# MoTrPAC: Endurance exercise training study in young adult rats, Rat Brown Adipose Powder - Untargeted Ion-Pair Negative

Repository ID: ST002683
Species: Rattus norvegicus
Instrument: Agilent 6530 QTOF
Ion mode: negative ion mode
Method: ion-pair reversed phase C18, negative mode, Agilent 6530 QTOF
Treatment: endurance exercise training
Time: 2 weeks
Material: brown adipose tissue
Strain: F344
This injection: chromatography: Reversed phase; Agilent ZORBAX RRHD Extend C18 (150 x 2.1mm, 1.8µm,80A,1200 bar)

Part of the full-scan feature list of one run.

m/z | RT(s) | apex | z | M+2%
443.239 | 940 | 1.0e4 | 1 | -
666.433 | 940 | 8.6e3 | 1 | 13
449.189 | 940 | 7.8e3 | 1 | -
461.145 | 940 | 7.6e3 | 1 | 58
680.297 | 940 | 6.3e3 | - | -
883.676 | 940 | 6.3e3 | 1 | -
609.526 | 940 | 4.2e3 | 1 | -
384.237 | 940 | 4.1e3 | - | -
531.192 | 940 | 2.5e3 | - | -
821.034 | 940 | 2.4e3 | - | -
765.273 | 941 | 2.8e3 | - | -
525.242 | 941 | 2.8e3 | - | -
935.228 | 941 | 2.7e3 | - | -
534.166 | 941 | 2.5e3 | - | -
850.252 | 941 | 2.4e3 | - | -
567.344 | 941 | 2.2e3 | - | -
826.787 | 942 | 1.1e4 | - | -
1081.719 | 942 | 9.2e3 | - | -
1166.696 | 942 | 6.3e3 | - | -
494.299 | 942 | 4.9e3 | 1 | -
416.285 | 942 | 3.8e3 | 1 | -
401.899 | 943 | 9.7e3 | - | -
996.742 | 943 | 9.1e3 | - | -
626.349 | 943 | 3.2e3 | - | -
953.041 | 943 | 2.6e3 | - | -
651.079 | 943 | 2.6e3 | 1 | -
566.102 | 943 | 2.5e3 | - | -
868.064 | 943 | 2.4e3 | - | -
1122.998 | 943 | 2.3e3 | - | -
736.057 | 943 | 2.3e3 | - | -
414.226 | 944 | 1.2e4 | 1 | -
231.944 | 944 | 6.1e3 | - | -
495.140 | 944 | 2.7e3 | - | -
481.124 | 944 | 2.4e3 | - | -
802.596 | 944 | 2.3e3 | 1 | -
580.118 | 944 | 2.2e3 | - | -
411.252 | 945 | 1.0e4 | 1 | -
543.342 | 945 | 9.7e3 | 1 | 13
565.288 | 945 | 6.1e3 | 1 | -
384.312 | 945 | 5.0e3 | 1 | -
852.612 | 945 | 4.8e3 | 1 | -
735.243 | 945 | 4.0e3 | 1 | -
650.265 | 945 | 3.6e3 | 1 | -
706.313 | 945 | 3.3e3 | 1 | -
387.287 | 945 | 3.2e3 | - | -
820.220 | 945 | 3.0e3 | - | -
496.229 | 945 | 2.2e3 | - | -
540.368 | 946 | 5.0e3 | 1 | -
805.442 | 946 | 3.0e3 | 1 | -
1095.217 | 947 | 1.1e4 | 1 | 17
1108.715 | 947 | 8.0e3 | 1 | 25
1180.195 | 947 | 7.9e3 | 1 | 14
667.356 | 947 | 5.7e3 | 1 | -
664.383 | 947 | 5.5e3 | - | -
1193.693 | 947 | 5.0e3 | 1 | 21
465.298 | 947 | 2.5e3 | - | -
472.246 | 948 | 2.4e3 | - | -
352.246 | 949 | 2.8e3 | - | -
1144.338 | 949 | 2.4e3 | - | -
389.309 | 950 | 8.7e3 | 1 | -
974.384 | 950 | 5.9e3 | 1 | 18
613.338 | 950 | 3.3e3 | - | -
602.349 | 951 | 8.9e3 | - | -
610.373 | 951 | 7.8e3 | 1 | 20
569.360 | 951 | 4.8e3 | - | -
596.355 | 951 | 3.8e3 | - | -
1059.360 | 951 | 3.5e3 | 1 | -
695.349 | 951 | 2.3e3 | 1 | -
578.348 | 951 | 2.3e3 | - | -
911.764 | 952 | 1.1e4 | 1 | -
701.400 | 952 | 3.5e3 | 1 | -
715.415 | 953 | 9.1e3 | 1 | 11
316.922 | 953 | 4.8e3 | - | -
250.146 | 953 | 4.1e3 | - | -
1038.020 | 953 | 3.5e3 | - | -
712.439 | 953 | 3.4e3 | 1 | -
755.446 | 953 | 2.9e3 | 1 | -
450.300 | 953 | 2.7e3 | - | -
800.393 | 953 | 2.4e3 | 1 | -
1054.349 | 954 | 6.8e3 | 1 | 20
914.243 | 954 | 4.7e3 | - | -
390.227 | 955 | 9.9e3 | 1 | -
387.252 | 955 | 9.4e3 | 1 | -
744.288 | 955 | 7.6e3 | 1 | -
829.265 | 955 | 5.8e3 | 1 | -
489.357 | 955 | 4.0e3 | 1 | -
999.221 | 955 | 3.6e3 | - | -
1084.198 | 955 | 2.8e3 | - | -
905.198 | 956 | 9.7e3 | 1 | -
990.175 | 956 | 7.7e3 | - | -
486.381 | 956 | 6.5e3 | 1 | -
1075.152 | 956 | 6.4e3 | - | -
983.609 | 956 | 6.2e3 | 1 | -
970.673 | 956 | 4.1e3 | - | -
961.627 | 957 | 1.0e4 | 1 | 19
1173.629 | 957 | 8.1e3 | 1 | 23
828.612 | 957 | 6.6e3 | 1 | 19
1075.714 | 957 | 4.2e3 | 1 | -
647.290 | 957 | 3.6e3 | - | -
644.319 | 957 | 3.5e3 | - | -
544.299 | 957 | 3.2e3 | - | -
543.306 | 958 | 8.2e3 | - | -
500.264 | 958 | 5.4e3 | 1 | -
835.549 | 958 | 4.7e3 | 1 | -
437.268 | 959 | 8.9e3 | 1 | -
415.307 | 959 | 6.2e3 | 1 | -
558.333 | 959 | 5.8e3 | 1 | 43
749.360 | 959 | 5.5e3 | 1 | -
746.384 | 959 | 4.0e3 | 1 | -
848.548 | 959 | 3.5e3 | 1 | -
568.362 | 960 | 1.2e4 | - | -
1190.719 | 960 | 8.0e3 | 1 | 26
1187.744 | 960 | 5.3e3 | 1 | -
834.532 | 960 | 3.8e3 | - | -
355.265 | 961 | 1.1e4 | 1 | -
523.327 | 961 | 2.5e3 | - | -
506.326 | 963 | 5.4e3 | 1 | -
1056.819 | 963 | 5.1e3 | 1 | -
942.603 | 963 | 2.8e3 | 1 | -
419.241 | 964 | 1.1e4 | 1 | -
615.459 | 964 | 8.6e3 | 1 | 11
618.433 | 964 | 5.0e3 | 1 | -
811.677 | 964 | 4.8e3 | 1 | -
752.333 | 964 | 4.2e3 | 1 | -
945.577 | 964 | 3.0e3 | 1 | -
630.388 | 964 | 2.3e3 | - | -
948.554 | 964 | 2.3e3 | 1 | -
437.145 | 965 | 7.3e3 | 1 | 47
425.189 | 965 | 4.9e3 | 1 | -
612.363 | 965 | 3.1e3 | - | -
611.369 | 966 | 8.5e3 | - | -
608.394 | 966 | 4.5e3 | 1 | -
549.343 | 966 | 3.6e3 | 1 | -
504.218 | 966 | 2.6e3 | - | -
1180.194 | 968 | 1.2e4 | - | -
494.298 | 968 | 5.3e3 | - | -
1051.517 | 968 | 2.4e3 | 1 | -
537.489 | 969 | 8.1e3 | 1 | -
559.472 | 969 | 5.4e3 | 1 | -
842.291 | 969 | 3.7e3 | 1 | -
854.627 | 970 | 7.9e3 | 1 | 16
889.590 | 970 | 4.5e3 | 1 | 22
685.518 | 970 | 3.1e3 | 1 | -
732.452 | 970 | 2.9e3 | 1 | -
669.458 | 970 | 2.4e3 | - | -
413.268 | 971 | 1.1e4 | 1 | -
1181.197 | 971 | 3.8e3 | 1 | -
886.612 | 971 | 3.8e3 | 1 | -
613.524 | 971 | 3.4e3 | 1 | -
717.505 | 971 | 3.0e3 | 1 | -
939.741 | 971 | 2.3e3 | - | -
667.489 | 972 | 1.0e4 | 1 | -
445.255 | 972 | 1.0e4 | 1 | -
463.160 | 972 | 8.7e3 | 1 | 44
670.463 | 972 | 8.3e3 | 1 | -
451.204 | 972 | 7.3e3 | 1 | -
889.722 | 972 | 5.4e3 | 1 | -
611.544 | 972 | 4.7e3 | 1 | -
530.232 | 972 | 3.6e3 | - | -
533.206 | 972 | 3.3e3 | - | -
527.257 | 972 | 2.2e3 | 1 | -
771.480 | 973 | 3.1e3 | 1 | -
495.310 | 973 | 2.3e3 | - | -
719.246 | 976 | 4.3e3 | 1 | -
684.344 | 976 | 3.1e3 | 1 | -
549.291 | 977 | 7.7e3 | 1 | -
634.270 | 977 | 5.5e3 | 1 | -
804.225 | 977 | 3.9e3 | 1 | -
974.179 | 977 | 2.9e3 | - | -
889.202 | 977 | 2.8e3 | - | -
1059.157 | 977 | 2.3e3 | - | -
578.350 | 978 | 4.1e3 | - | -
373.296 | 979 | 4.8e3 | - | -
494.325 | 980 | 3.8e3 | - | -
418.300 | 980 | 2.7e3 | - | -
231.944 | 981 | 6.4e3 | - | -
351.252 | 981 | 2.2e3 | - | -
569.358 | 982 | 3.2e3 | - | -
665.095 | 982 | 2.4e3 | - | -
445.368 | 983 | 8.5e3 | 1 | -
492.319 | 983 | 4.1e3 | - | -
708.326 | 983 | 3.5e3 | 1 | -
444.315 | 984 | 4.3e3 | 1 | -
604.364 | 984 | 3.0e3 | - | -
389.267 | 985 | 5.6e3 | 1 | -
386.328 | 985 | 4.5e3 | - | -
684.345 | 985 | 4.4e3 | 1 | -
443.247 | 985 | 3.3e3 | - | -
596.393 | 986 | 8.7e3 | 1 | -
392.242 | 986 | 6.4e3 | - | -
854.301 | 986 | 3.6e3 | 1 | -
939.277 | 986 | 2.9e3 | 1 | -
769.323 | 986 | 2.4e3 | - | -
467.287 | 987 | 4.2e3 | 1 | 23
996.742 | 989 | 1.2e4 | - | -
1081.719 | 989 | 1.0e4 | - | -
851.540 | 989 | 9.0e3 | - | -
357.280 | 989 | 5.0e3 | 1 | -
1038.018 | 989 | 3.9e3 | - | -
1166.696 | 990 | 8.5e3 | - | -
354.226 | 991 | 4.7e3 | 1 | -
351.251 | 991 | 4.5e3 | - | -
417.321 | 991 | 2.3e3 | - | -
494.328 | 993 | 3.0e3 | - | -
772.513 | 993 | 2.7e3 | 1 | -
445.369 | 994 | 5.2e3 | 1 | -
748.486 | 994 | 3.3e3 | 1 | -
459.330 | 995 | 4.9e3 | 1 | -
852.543 | 995 | 4.2e3 | - | -
848.562 | 995 | 3.2e3 | - | -
571.373 | 996 | 4.6e3 | 1 | -
568.396 | 996 | 2.2e3 | 1 | -
572.313 | 998 | 2.8e3 | 1 | -
736.057 | 1001 | 2.2e3 | - | -
417.323 | 1004 | 1.0e4 | 1 | -
415.324 | 1006 | 2.5e3 | - | -
333.281 | 1007 | 8.6e3 | 1 | -
544.281 | 1007 | 5.1e3 | - | -
848.540 | 1008 | 3.3e3 | - | -
1061.222 | 1008 | 2.7e3 | - | -
590.392 | 1008 | 2.5e3 | - | -
806.292 | 1009 | 7.6e3 | 1 | 12
721.314 | 1009 | 6.3e3 | 1 | -
891.269 | 1009 | 4.1e3 | 1 | -
976.246 | 1009 | 3.2e3 | 1 | -
1146.202 | 1009 | 2.8e3 | 1 | -
633.361 | 1009 | 2.4e3 | - | -
368.241 | 1010 | 3.1e3 | - | -
369.300 | 1010 | 2.8e3 | - | -
449.944 | 1011 | 2.3e3 | - | -
484.277 | 1013 | 3.3e3 | 1 | -
494.329 | 1013 | 2.8e3 | - | -
640.371 | 1014 | 1.1e4 | 1 | 12
577.375 | 1014 | 8.6e3 | 1 | -
613.384 | 1014 | 8.3e3 | - | -
610.408 | 1014 | 4.1e3 | 1 | -
662.353 | 1014 | 2.2e3 | 1 | -
848.528 | 1015 | 3.8e3 | - | -
626.547 | 1016 | 2.6e3 | - | -
789.545 | 1017 | 2.2e3 | - | -
945.489 | 1020 | 5.3e3 | 1 | -
359.296 | 1020 | 4.0e3 | - | -
1030.467 | 1020 | 2.5e3 | 1 | -
465.176 | 1021 | 7.5e3 | 1 | 50
613.560 | 1021 | 5.9e3 | 1 | -
895.771 | 1021 | 5.4e3 | 1 | 23
529.274 | 1021 | 2.5e3 | - | -
447.271 | 1022 | 1.2e4 | 1 | -
453.220 | 1022 | 7.8e3 | 1 | -
674.495 | 1022 | 6.6e3 | 1 | -
463.288 | 1022 | 5.3e3 | 1 | -
1029.874 | 1022 | 4.3e3 | 1 | 44
983.816 | 1022 | 4.0e3 | 1 | -
532.248 | 1022 | 3.1e3 | 1 | -
535.222 | 1022 | 2.9e3 | - | -
462.201 | 1022 | 2.5e3 | - | -
756.508 | 1022 | 2.4e3 | 1 | -
1011.858 | 1024 | 4.7e3 | 1 | 45
953.040 | 1024 | 3.4e3 | - | -
572.312 | 1026 | 3.3e3 | 1 | -
593.552 | 1027 | 7.4e3 | 1 | -
615.535 | 1027 | 6.2e3 | 1 | -
977.911 | 1028 | 9.3e3 | 1 | 37
619.568 | 1028 | 3.4e3 | - | -
605.405 | 1028 | 3.1e3 | 1 | -
476.261 | 1028 | 2.5e3 | - | -
641.551 | 1028 | 2.5e3 | 1 | -
668.404 | 1029 | 5.9e3 | - | -
793.584 | 1029 | 3.9e3 | - | -
409.312 | 1033 | 8.9e3 | 1 | -
945.488 | 1033 | 7.2e3 | - | -
1115.444 | 1033 | 3.5e3 | - | -
833.544 | 1033 | 2.3e3 | - | -
1030.466 | 1034 | 3.5e3 | 1 | -
734.620 | 1035 | 2.3e3 | - | -
606.380 | 1036 | 9.6e3 | - | -
446.332 | 1036 | 4.7e3 | 1 | -
684.397 | 1037 | 6.6e3 | 1 | -
621.401 | 1037 | 4.7e3 | - | -
373.312 | 1038 | 3.1e3 | - | -
878.655 | 1038 | 2.2e3 | - | -
729.646 | 1039 | 7.7e3 | - | -
729.596 | 1039 | 5.4e3 | - | -
472.347 | 1040 | 7.2e3 | 1 | -
778.582 | 1040 | 2.3e3 | 1 | -
860.595 | 1043 | 3.2e3 | - | -
335.296 | 1046 | 4.6e3 | - | -
839.485 | 1046 | 3.4e3 | - | -
783.553 | 1046 | 2.6e3 | - | -
945.489 | 1048 | 5.3e3 | - | -
742.476 | 1049 | 2.4e3 | - | -
